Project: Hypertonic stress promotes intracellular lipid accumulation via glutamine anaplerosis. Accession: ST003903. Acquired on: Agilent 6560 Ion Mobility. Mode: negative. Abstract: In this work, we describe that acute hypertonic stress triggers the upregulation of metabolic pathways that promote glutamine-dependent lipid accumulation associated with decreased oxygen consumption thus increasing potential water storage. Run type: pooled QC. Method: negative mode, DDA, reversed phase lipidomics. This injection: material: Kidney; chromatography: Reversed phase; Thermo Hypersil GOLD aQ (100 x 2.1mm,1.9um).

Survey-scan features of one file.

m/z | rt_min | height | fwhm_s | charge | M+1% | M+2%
435.011 | 17.32 | 3.8e3 | 13 | - | - | -
273.014 | 17.32 | 3.6e3 | 9 | - | - | -
919.059 | 17.32 | 3.4e3 | 39 | - | - | -
843.853 | 17.34 | 6.8e3 | 16 | 1 | 66 | 36
565.026 | 17.34 | 3.9e3 | 58 | - | - | -
513.023 | 17.34 | 3.8e3 | 40 | - | - | -
567.028 | 17.34 | 3.8e3 | 74 | - | - | -
637.033 | 17.34 | 3.8e3 | 53 | - | - | -
419.012 | 17.34 | 3.8e3 | 10 | - | - | -
375.005 | 17.34 | 3.6e3 | 16 | - | - | -
327.008 | 17.34 | 3.5e3 | 17 | - | - | -
445.011 | 17.35 | 4.1e3 | 35 | - | - | -
367.010 | 17.35 | 3.9e3 | 24 | - | - | -
533.024 | 17.35 | 3.8e3 | 35 | - | - | -
439.014 | 17.35 | 3.7e3 | 20 | - | - | -
397.011 | 17.35 | 3.7e3 | 8 | - | - | -
717.043 | 17.35 | 3.6e3 | 82 | - | - | -
344.998 | 17.35 | 3.6e3 | 9 | - | - | -
399.015 | 17.35 | 3.6e3 | 17 | - | - | -
661.687 | 17.37 | 4.6e3 | 27 | - | - | -
629.034 | 17.37 | 4.0e3 | 69 | - | - | -
1051.839 | 17.37 | 3.8e3 | 6 | - | - | -
813.049 | 17.37 | 3.7e3 | 48 | - | - | -
330.998 | 17.37 | 3.7e3 | 9 | - | - | -
709.037 | 17.37 | 3.6e3 | 23 | - | - | -
407.008 | 17.37 | 3.6e3 | 11 | - | - | -
1475.994 | 17.38 | 5.4e3 | 21 | - | - | -
591.029 | 17.38 | 3.9e3 | 36 | - | - | -
313.238 | 17.38 | 3.5e3 | 16 | - | - | -
349.011 | 17.38 | 3.4e3 | 11 | - | - | -
1025.823 | 17.40 | 6.3e3 | 7 | 1 | 68 | -
259.119 | 17.40 | 4.6e3 | 23 | - | - | -
773.041 | 17.40 | 3.6e3 | 19 | - | - | -
765.051 | 17.41 | 3.6e3 | 12 | - | - | -
1476.998 | 17.43 | 5.2e3 | 20 | - | - | -
473.010 | 17.44 | 4.7e3 | 12 | - | - | -
244.986 | 17.44 | 4.0e3 | 20 | - | - | -
890.685 | 17.44 | 3.4e3 | 24 | - | - | -
1385.947 | 17.46 | 5.1e3 | 16 | 1 | 79 | -
1411.964 | 17.46 | 4.5e3 | 13 | 1 | 86 | -
359.004 | 17.46 | 3.6e3 | 27 | - | - | -
239.059 | 17.47 | 8.3e3 | 7 | - | - | -
165.041 | 17.47 | 5.7e3 | 7 | - | - | -
313.079 | 17.47 | 4.8e3 | 9 | - | - | -
593.035 | 17.47 | 3.4e3 | 11 | - | - | -
851.052 | 17.49 | 3.9e3 | 91 | - | - | -
699.036 | 17.49 | 3.8e3 | 7 | - | - | -
531.022 | 17.49 | 3.7e3 | 10 | - | - | -
449.018 | 17.51 | 4.0e3 | 8 | - | - | -
871.053 | 17.51 | 3.8e3 | 94 | - | - | -
393.011 | 17.51 | 3.7e3 | 21 | - | - | -
931.060 | 17.51 | 3.6e3 | 112 | - | - | -
913.059 | 17.51 | 3.5e3 | 77 | - | - | -
848.674 | 17.52 | 9.4e3 | 46 | 1 | 57 | -
485.017 | 17.52 | 4.3e3 | 87 | - | - | -
330.993 | 17.52 | 3.9e3 | 6 | - | - | -
669.036 | 17.52 | 3.9e3 | 54 | - | - | -
230.988 | 17.54 | 5.0e3 | 34 | - | - | -
711.040 | 17.54 | 4.2e3 | 75 | - | - | -
651.035 | 17.54 | 3.9e3 | 35 | - | - | -
749.046 | 17.54 | 3.8e3 | 42 | - | - | -
869.052 | 17.54 | 3.7e3 | 242 | - | - | -
421.015 | 17.54 | 3.7e3 | 15 | - | - | -
587.023 | 17.54 | 3.6e3 | 12 | - | - | -
827.048 | 17.54 | 3.6e3 | 57 | - | - | -
555.019 | 17.54 | 3.5e3 | 8 | - | - | -
703.037 | 17.54 | 3.5e3 | 17 | - | - | -
767.041 | 17.54 | 3.5e3 | 9 | - | - | -
441.010 | 17.54 | 3.4e3 | 9 | - | - | -
311.169 | 17.54 | 3.4e3 | 26 | - | - | -
231.003 | 17.54 | 3.4e3 | 13 | - | - | -
691.042 | 17.55 | 3.8e3 | 8 | - | - | -
855.054 | 17.55 | 3.6e3 | 95 | - | - | -
623.040 | 17.55 | 3.4e3 | 10 | - | - | -
593.409 | 17.57 | 9.7e3 | 40 | - | - | -
643.035 | 17.57 | 4.9e3 | 90 | - | - | -
559.026 | 17.57 | 4.0e3 | 65 | - | - | -
483.017 | 17.57 | 3.9e3 | 22 | - | - | -
783.046 | 17.57 | 3.9e3 | 99 | - | - | -
437.015 | 17.57 | 3.6e3 | 12 | - | - | -
687.034 | 17.57 | 3.5e3 | 32 | - | - | -
917.059 | 17.57 | 3.5e3 | 93 | - | - | -
987.055 | 17.57 | 3.5e3 | 10 | - | - | -
999.066 | 17.57 | 3.4e3 | 38 | - | - | -
929.055 | 17.57 | 3.4e3 | 33 | - | - | -
695.029 | 17.57 | 3.4e3 | 9 | - | - | -
419.017 | 17.57 | 3.4e3 | 10 | - | - | -
507.020 | 17.57 | 3.4e3 | 15 | - | - | -
969.064 | 17.57 | 3.4e3 | 90 | - | - | -
381.001 | 17.59 | 4.9e3 | 25 | - | - | -
629.025 | 17.59 | 4.3e3 | 9 | - | - | -
273.134 | 17.59 | 4.2e3 | 189 | - | - | -
242.988 | 17.59 | 3.9e3 | 34 | - | - | -
491.022 | 17.59 | 3.9e3 | 12 | - | - | -
705.043 | 17.59 | 3.8e3 | 67 | - | - | -
581.026 | 17.59 | 3.8e3 | 26 | - | - | -
709.035 | 17.59 | 3.6e3 | 16 | - | - | -
379.006 | 17.59 | 3.3e3 | 10 | - | - | -
713.023 | 17.60 | 4.4e3 | 21 | - | - | -
389.009 | 17.60 | 4.0e3 | 47 | - | - | -
